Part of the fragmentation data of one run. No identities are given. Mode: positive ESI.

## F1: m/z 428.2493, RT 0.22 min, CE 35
#|m/z (Th)|int
1|89.060|77
2|89.995|66
3|103.038|66
4|164.920|100
5|241.022|68
6|402.249|80

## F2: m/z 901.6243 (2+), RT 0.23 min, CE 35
#|m/z (Th)|int
1|159.718|16
2|164.710|18
3|173.459|100
4|178.891|16
5|193.448|13
6|204.165|14
7|277.425|20
8|316.220|20
9|319.775|17
10|340.716|18
11|468.659|19
12|603.533|46
13|761.164|18
14|1249.383|24
15|1333.927|19

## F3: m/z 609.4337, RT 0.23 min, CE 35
#|m/z (Th)|int
1|113.137|88
2|261.081|100
3|391.765|91
4|469.073|90
5|606.073|84

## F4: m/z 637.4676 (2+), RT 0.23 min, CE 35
#|m/z (Th)|int
1|115.738|4
2|126.287|5
3|130.464|6
4|133.086|12
5|138.432|7
6|141.620|6
7|141.701|5
8|142.972|6
9|173.461|100
10|179.022|6
11|185.270|6
12|191.713|7
13|212.321|6
14|213.608|8
15|274.048|7
16|372.607|7
17|692.378|9
18|837.211|7
19|1168.981|7

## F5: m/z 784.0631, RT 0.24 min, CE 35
#|m/z (Th)|int
1|89.059|69
2|92.120|51
3|98.958|52
4|104.061|66
5|243.897|100

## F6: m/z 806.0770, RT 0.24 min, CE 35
#|m/z (Th)|int
1|89.059|95
2|97.036|31
3|129.173|41
4|133.085|100
5|297.225|60
6|303.092|55
7|441.480|53
8|446.305|60
9|482.327|57
10|491.297|59
11|510.145|59

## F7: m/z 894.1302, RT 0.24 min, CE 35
#|m/z (Th)|int
1|102.895|42
2|128.980|49
3|132.166|53
4|158.862|71
5|264.249|84
6|295.007|83
7|381.449|71
8|697.241|85
9|724.104|82
10|736.044|79
11|748.145|100
12|793.061|91

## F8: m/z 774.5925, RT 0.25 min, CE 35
#|m/z (Th)|int
1|89.059|41
2|112.981|25
3|125.009|26
4|128.062|29
5|131.050|26
6|132.879|32
7|133.085|75
8|136.104|30
9|206.854|36
10|412.006|42
11|481.804|44
12|485.383|46
13|774.599|100

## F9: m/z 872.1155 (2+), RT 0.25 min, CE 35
#|m/z (Th)|int
1|146.302|6
2|153.441|6
3|173.461|100
4|187.425|6
5|223.800|8
6|240.271|6
7|261.949|6
8|268.564|7
9|411.723|8
10|523.315|7
11|543.275|7
12|677.549|7
13|750.842|8
14|1037.480|7
15|1302.217|8
16|1474.441|9
17|1570.205|8
18|1714.650|8

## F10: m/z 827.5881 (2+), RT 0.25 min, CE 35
#|m/z (Th)|int
1|161.240|7
2|162.374|8
3|173.455|33
4|173.464|100
5|179.974|9
6|201.796|8
7|223.317|8
8|226.862|10
9|232.226|9
10|236.209|8
11|246.530|11
12|267.052|10
13|287.230|9
14|374.104|10
15|442.073|10
16|449.148|9
17|450.762|10
18|759.493|12
19|1609.095|14

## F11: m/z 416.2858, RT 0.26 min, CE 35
#|m/z (Th)|int
1|133.086|85
2|154.855|50
3|156.983|55
4|164.920|100
5|197.889|53
6|233.817|55
7|237.866|49
8|271.894|47
9|300.961|58

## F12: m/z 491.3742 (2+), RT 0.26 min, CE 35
#|m/z (Th)|int
1|97.173|6
2|97.196|7
3|120.565|9
4|132.630|12
5|133.085|55
6|134.649|9
7|135.116|9
8|139.024|10
9|145.746|10
10|153.530|12
11|162.150|10
12|173.455|52
13|173.465|100
14|177.112|19
15|221.138|18
16|257.065|14
17|329.189|13
18|330.173|12
19|385.514|15
20|404.845|14
21|414.242|14
22|786.159|16

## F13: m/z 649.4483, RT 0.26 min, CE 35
#|m/z (Th)|int
1|89.060|13
2|174.932|11
3|180.062|11
4|256.754|11
5|473.726|12
6|627.243|14
7|649.449|100

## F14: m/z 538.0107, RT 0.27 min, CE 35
#|m/z (Th)|int
1|89.059|100
2|111.035|41
3|113.882|43
4|133.085|75
5|154.173|46
6|296.781|45
7|533.128|45

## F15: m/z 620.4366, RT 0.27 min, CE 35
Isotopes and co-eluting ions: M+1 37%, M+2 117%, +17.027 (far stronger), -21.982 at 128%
#|m/z (Th)|int
1|89.059|33
2|111.935|12
3|133.086|25
4|147.080|13
5|164.920|12
6|177.111|14
7|196.220|13
8|233.189|20
9|265.255|12
10|277.216|25
11|293.160|14
12|295.362|12
13|461.791|14
14|603.409|42
15|620.440|100

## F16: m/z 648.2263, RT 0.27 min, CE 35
#|m/z (Th)|int
1|89.060|83
2|221.954|76
3|271.861|100
4|329.654|79
5|369.218|77
6|393.456|84
7|597.811|99

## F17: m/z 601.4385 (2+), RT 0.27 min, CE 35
#|m/z (Th)|int
1|119.669|12
2|133.085|94
3|140.760|16
4|142.788|15
5|146.624|14
6|159.840|14
7|165.351|16
8|173.455|23
9|173.464|100
10|175.641|19
11|177.112|18
12|191.527|18
13|417.258|22
14|538.332|21
15|593.930|21
16|614.258|20
17|734.000|23
18|844.315|20
19|1183.257|21

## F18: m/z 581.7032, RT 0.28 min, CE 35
#|m/z (Th)|int
1|133.086|100
2|141.099|74
3|172.941|69
4|334.854|76
5|448.201|64

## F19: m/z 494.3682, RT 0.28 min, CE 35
#|m/z (Th)|int
1|75.079|45
2|87.877|50
3|89.060|65
4|103.869|50
5|159.975|55
6|164.920|100
7|292.728|46
8|368.823|76
9|463.767|48

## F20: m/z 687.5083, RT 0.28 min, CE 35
#|m/z (Th)|int
1|89.059|100
2|133.086|68
3|269.187|43
4|275.849|46
5|329.318|47
6|336.074|50
7|532.794|48

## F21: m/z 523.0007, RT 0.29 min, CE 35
#|m/z (Th)|int
1|89.059|100
2|133.086|84
3|169.084|67
4|201.789|77
5|208.798|75
6|311.173|83
7|315.822|82

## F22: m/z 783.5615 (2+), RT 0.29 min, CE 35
#|m/z (Th)|int
1|135.508|8
2|156.949|8
3|173.455|44
4|173.465|100
5|203.742|9
6|209.408|9
7|220.402|10
8|224.474|9
9|233.484|9
10|240.193|9
11|241.405|9
12|247.346|9
13|247.673|10
14|265.960|9
15|310.899|10
16|348.455|11
17|723.050|11

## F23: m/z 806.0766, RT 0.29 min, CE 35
#|m/z (Th)|int
1|89.059|95
2|116.088|43
3|133.086|100
4|137.962|52
5|140.131|53
6|168.098|64
7|209.097|55
8|237.120|60
9|302.294|68
10|302.672|62

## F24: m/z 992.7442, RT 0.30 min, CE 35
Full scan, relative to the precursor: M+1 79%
#|m/z (Th)|int
1|142.147|71
2|156.965|77
3|160.171|77
4|165.879|82
5|207.923|75
6|432.873|88
7|572.260|92
8|732.094|86
9|741.444|91
10|780.686|100
11|888.081|94
12|899.106|96
13|955.547|93

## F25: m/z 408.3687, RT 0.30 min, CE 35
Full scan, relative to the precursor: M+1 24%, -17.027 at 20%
#|m/z (Th)|int
1|89.059|100
2|133.085|98
3|195.121|93
4|205.023|69
5|214.943|76
6|258.729|76
7|296.979|76
8|337.914|76

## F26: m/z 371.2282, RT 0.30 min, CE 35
#|m/z (Th)|int
1|61.858|7
2|65.470|7
3|67.255|6
4|83.864|8
5|94.192|7
6|97.074|8
7|129.054|13
8|129.647|7
9|163.419|8
10|164.920|8
11|173.460|100
12|221.561|8

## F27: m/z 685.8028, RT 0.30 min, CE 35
#|m/z (Th)|int
1|88.904|47
2|89.060|100
3|106.001|44
4|133.086|73
5|202.253|42
6|371.155|64
7|423.113|46
8|481.222|47
9|637.651|43
10|663.763|48

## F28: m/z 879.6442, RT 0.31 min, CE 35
#|m/z (Th)|int
1|94.965|9
2|133.085|100
3|138.124|16
4|177.112|42
5|188.856|16
6|236.736|18
7|299.757|21
8|347.359|22
9|502.936|21
10|879.641|65

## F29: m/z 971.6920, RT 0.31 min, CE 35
#|m/z (Th)|int
1|132.868|52
2|177.889|59
3|214.146|64
4|222.060|71
5|299.924|67
6|450.947|100
7|501.210|74

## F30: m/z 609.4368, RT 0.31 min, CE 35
#|m/z (Th)|int
1|105.070|44
2|133.086|100
3|218.980|50
4|273.021|48

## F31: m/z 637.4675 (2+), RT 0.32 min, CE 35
#|m/z (Th)|int
1|114.987|10
2|131.467|12
3|135.185|13
4|137.120|12
5|142.785|12
6|144.177|12
7|167.760|14
8|173.459|100
9|177.111|13
10|191.890|12
11|197.512|12
12|295.765|17
13|368.243|18
14|425.279|17
15|480.800|14
16|927.220|18
17|1065.917|19
18|1125.171|16

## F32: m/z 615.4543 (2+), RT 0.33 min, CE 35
#|m/z (Th)|int
1|116.625|12
2|118.039|13
3|118.649|12
4|120.496|11
5|133.086|19
6|139.102|15
7|173.458|100
8|176.531|16
9|201.245|17
10|227.613|18
11|243.075|19
12|298.922|25
13|300.441|27
14|312.511|19
15|327.524|21
16|335.290|21
17|346.052|21
18|353.217|20
19|841.168|21
20|1019.441|23

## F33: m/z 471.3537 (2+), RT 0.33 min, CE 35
#|m/z (Th)|int
1|124.736|13
2|127.426|13
3|147.342|30
4|147.351|34
5|147.361|51
6|147.371|16
7|147.391|14
8|150.412|14
9|173.458|100
10|173.467|25
11|190.943|15
12|206.221|16
13|221.684|18
14|238.494|17
15|245.644|16
16|247.468|14
17|277.116|16
18|277.383|19
19|443.029|17
20|455.720|19
21|728.814|20
22|888.422|17

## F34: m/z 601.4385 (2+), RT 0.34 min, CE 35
#|m/z (Th)|int
1|133.085|51
2|134.089|14
3|134.270|10
4|134.697|12
5|139.668|12
6|143.833|12
7|148.317|10
8|148.476|12
9|153.764|10
10|157.786|14
11|165.015|13
12|173.457|100
13|173.466|50
14|177.112|30
15|196.057|14
16|206.902|13
17|262.894|15
18|417.260|37
19|482.179|16
20|589.160|16

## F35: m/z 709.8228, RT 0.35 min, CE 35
#|m/z (Th)|int
1|87.044|42
2|89.060|69
3|133.086|60
4|267.837|29
5|279.816|29
6|328.081|31
7|347.670|30
8|350.246|28
9|355.944|26
10|383.143|60
11|384.146|43
12|425.105|30
13|440.208|70
14|495.269|53
15|496.273|100
16|552.335|51
17|608.397|53
18|664.462|96
19|677.858|34

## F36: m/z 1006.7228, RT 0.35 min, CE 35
#|m/z (Th)|int
1|122.083|67
2|128.880|58
3|189.194|80
4|206.174|76
5|213.072|72
6|304.074|80
7|436.949|81
8|631.732|88
9|873.687|99
10|908.903|95
11|950.766|90
12|990.355|100

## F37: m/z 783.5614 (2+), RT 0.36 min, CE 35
#|m/z (Th)|int
1|131.201|6
2|133.086|10
3|140.849|6
4|152.061|10
5|160.149|8
6|173.455|28
7|173.464|100
8|196.107|7
9|220.945|9
10|245.285|8
11|339.564|9
12|418.463|10
13|683.551|12
14|833.724|10
15|868.209|10
16|912.853|11
17|972.517|11
18|1067.163|11
19|1223.795|11

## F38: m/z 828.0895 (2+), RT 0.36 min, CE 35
#|m/z (Th)|int
1|153.644|8
2|164.488|9
3|165.859|8
4|173.457|100
5|173.466|57
6|179.594|9
7|179.638|8
8|184.141|8
9|194.614|9
10|199.705|12
11|225.993|9
12|330.404|11
13|532.042|12
14|595.119|13
15|595.170|12
16|828.088|14
17|867.599|12

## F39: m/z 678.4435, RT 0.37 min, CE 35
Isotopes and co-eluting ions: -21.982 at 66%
#|m/z (Th)|int
1|183.017|83
2|267.255|100
3|343.156|77
4|393.343|77
5|453.793|96
6|491.930|76
7|513.091|87

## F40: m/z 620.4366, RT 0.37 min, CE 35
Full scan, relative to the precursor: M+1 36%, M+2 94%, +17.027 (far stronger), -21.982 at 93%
#|m/z (Th)|int
1|89.059|31
2|105.991|16
3|133.086|48
4|186.928|15
5|231.893|15
6|233.190|24
7|243.908|23
8|277.216|31
9|321.242|18
10|411.840|16
11|449.101|17
12|603.407|47
13|620.440|100

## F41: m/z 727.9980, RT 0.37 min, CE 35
#|m/z (Th)|int
1|89.060|100
2|133.087|50
3|150.172|40
4|226.103|53
5|416.258|44

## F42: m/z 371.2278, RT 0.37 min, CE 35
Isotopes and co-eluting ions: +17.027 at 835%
#|m/z (Th)|int
1|76.908|60
2|89.059|88
3|111.044|93
4|113.150|64
5|129.054|100
6|132.992|57
7|150.995|60
8|190.170|56
9|236.100|58
10|303.043|62

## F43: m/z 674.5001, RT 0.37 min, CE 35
#|m/z (Th)|int
1|87.044|100
2|94.931|71
3|117.920|80
4|122.932|78
5|156.979|70
6|164.920|76
7|188.064|75
8|205.179|75
9|208.164|87
10|309.087|79
11|327.017|82
12|439.734|74
13|487.786|79
14|640.393|83

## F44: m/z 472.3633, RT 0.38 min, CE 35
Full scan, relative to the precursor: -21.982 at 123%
#|m/z (Th)|int
1|87.889|76
2|89.059|100
3|152.843|90
4|199.885|75
5|377.324|80

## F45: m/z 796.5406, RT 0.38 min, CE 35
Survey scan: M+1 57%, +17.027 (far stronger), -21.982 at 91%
#|m/z (Th)|int
1|89.059|10
2|102.057|13
3|103.031|13
4|107.953|13
5|119.859|13
6|122.046|14
7|123.998|14
8|143.033|17
9|227.200|33
10|289.912|20
11|796.544|100

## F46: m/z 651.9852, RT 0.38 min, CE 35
#|m/z (Th)|int
1|89.059|100
2|133.086|92
3|169.988|25
4|236.158|31
5|251.951|32

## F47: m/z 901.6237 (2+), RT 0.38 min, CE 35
#|m/z (Th)|int
1|153.936|11
2|154.536|10
3|156.515|9
4|173.463|100
5|174.616|12
6|175.047|11
7|196.580|13
8|225.088|11
9|228.445|12
10|241.455|11
11|276.158|12
12|331.267|12
13|522.030|14
14|545.068|12
15|603.532|22
16|616.770|14
17|1144.578|14

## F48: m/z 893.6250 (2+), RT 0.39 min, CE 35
#|m/z (Th)|int
1|160.310|7
2|173.460|100
3|189.898|9
4|318.425|9
5|702.264|11
6|858.305|11
7|913.342|11
8|1298.524|11
9|1385.935|12
10|1397.547|11
11|1569.057|12

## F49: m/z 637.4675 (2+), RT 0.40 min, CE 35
#|m/z (Th)|int
1|118.497|9
2|133.086|23
3|139.226|10
4|139.790|13
5|147.155|10
6|173.455|22
7|173.464|100
8|177.112|13
9|185.635|11
10|191.095|15
11|250.955|13
12|280.707|13
13|309.596|12
14|313.025|13
15|339.742|17
16|998.161|14
17|1075.316|17

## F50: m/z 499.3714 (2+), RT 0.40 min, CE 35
#|m/z (Th)|int
1|100.449|6
2|101.095|6
3|111.858|6
4|112.505|7
5|113.449|6
6|113.667|6
7|133.085|12
8|164.920|11
9|171.695|8
10|173.460|100
11|176.174|8
12|179.173|10
13|185.859|10
14|196.323|8
15|226.951|18
16|249.183|10
17|283.174|10
18|294.877|22
19|313.284|10
20|518.261|15
21|958.289|11
22|963.942|12

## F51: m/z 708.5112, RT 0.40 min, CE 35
#|m/z (Th)|int
1|87.044|52
2|89.060|100
3|103.024|30
4|133.087|45
5|133.144|31
6|147.080|29
7|149.911|33
8|285.279|33
9|311.257|36
10|391.179|31
11|550.017|34
12|591.407|31

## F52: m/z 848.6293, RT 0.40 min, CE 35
#|m/z (Th)|int
1|89.059|66
2|94.915|38
3|99.950|44
4|150.951|64
5|174.166|71
6|267.083|69
7|292.347|80
8|361.171|76
9|373.960|78
10|483.090|73
11|484.529|82
12|741.959|100

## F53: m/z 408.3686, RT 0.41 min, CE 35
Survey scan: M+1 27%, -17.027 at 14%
#|m/z (Th)|int
1|89.059|100
2|195.122|61
3|297.205|57
4|312.095|73

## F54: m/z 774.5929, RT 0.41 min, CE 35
#|m/z (Th)|int
1|87.044|29
2|89.059|48
3|94.090|24
4|103.038|25
5|133.086|42
6|143.836|39
7|158.183|34
8|162.017|35
9|204.112|38
10|222.130|38
11|245.776|38
12|774.597|100

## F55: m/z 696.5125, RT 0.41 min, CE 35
#|m/z (Th)|int
1|87.044|100
2|89.060|100
3|95.005|65
4|107.958|70
5|216.831|80
6|221.138|92
7|282.806|67
8|622.948|69
9|639.995|83

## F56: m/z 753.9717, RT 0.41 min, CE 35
#|m/z (Th)|int
1|86.951|37
2|87.072|35
3|90.063|40
4|99.013|47
5|101.976|45
6|133.086|97
7|148.978|67
8|156.917|80
9|171.885|72
10|231.100|92
11|233.228|76
12|245.964|88
13|263.180|71
14|307.699|79
15|314.822|100

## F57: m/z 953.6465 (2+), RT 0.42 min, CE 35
#|m/z (Th)|int
1|173.453|14
2|173.463|100
3|196.651|7
4|293.627|8
5|314.817|7
6|325.975|7
7|338.938|8
8|414.993|9
9|585.664|8
10|947.725|11
11|1164.534|9
12|1181.330|8
13|1441.716|9
14|1633.076|9
15|1793.533|9

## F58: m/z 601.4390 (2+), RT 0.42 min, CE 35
#|m/z (Th)|int
1|122.446|7
2|124.462|8
3|126.234|7
4|126.618|7
5|128.787|8
6|133.086|34
7|135.132|7
8|148.658|9
9|173.455|44
10|173.464|100
11|175.454|9
12|177.112|19
13|188.453|9
14|205.087|10
15|385.595|11
16|454.807|10
17|481.179|11
18|486.293|11
19|497.654|10
20|851.098|12
21|858.048|10
22|1029.526|13

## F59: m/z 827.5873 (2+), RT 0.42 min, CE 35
#|m/z (Th)|int
1|138.443|9
2|140.750|8
3|160.503|11
4|173.459|100
5|192.450|10
6|211.040|11
7|246.288|11
8|274.761|12
9|323.452|11
10|379.088|13
11|429.859|11
12|436.093|11
13|451.225|11
14|902.470|15

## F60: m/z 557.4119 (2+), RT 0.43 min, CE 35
#|m/z (Th)|int
1|121.873|3
2|132.838|3
3|133.086|13
4|139.363|5
5|152.313|4
6|173.460|100
7|174.300|4
8|177.112|9
9|186.488|4
10|306.850|6
11|372.231|9
12|373.233|6
13|389.095|5
14|427.638|6
15|438.510|6
16|548.536|5
17|709.716|6
18|951.124|5
19|962.017|6

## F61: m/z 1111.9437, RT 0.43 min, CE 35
#|m/z (Th)|int
1|105.142|59
2|252.827|69
3|309.906|82
4|363.239|77
5|497.360|96
6|497.524|82
7|500.311|90
8|570.206|83
9|692.989|100

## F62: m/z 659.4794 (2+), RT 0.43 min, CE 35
#|m/z (Th)|int
1|117.951|8
2|122.197|8
3|124.538|8
4|129.871|8
5|133.085|31
6|134.567|12
7|147.309|9
8|147.327|11
9|147.335|15
10|147.345|17
11|147.355|34
12|147.365|19
13|147.375|14
14|147.385|11
15|173.460|100
16|203.477|14
17|210.614|12
18|359.001|14
19|473.077|13
20|893.904|13

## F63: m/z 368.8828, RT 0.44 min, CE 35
#|m/z (Th)|int
1|71.933|11
2|164.920|100
3|232.908|30
4|300.834|17

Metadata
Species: Homo sapiens
Mass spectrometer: Obitrap ID-X Tribrid
Time: 219 days post-mortem
Method: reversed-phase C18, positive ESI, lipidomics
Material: tibial bone
Decomposition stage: Skeletonised
Clinical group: deceased body donor
Study: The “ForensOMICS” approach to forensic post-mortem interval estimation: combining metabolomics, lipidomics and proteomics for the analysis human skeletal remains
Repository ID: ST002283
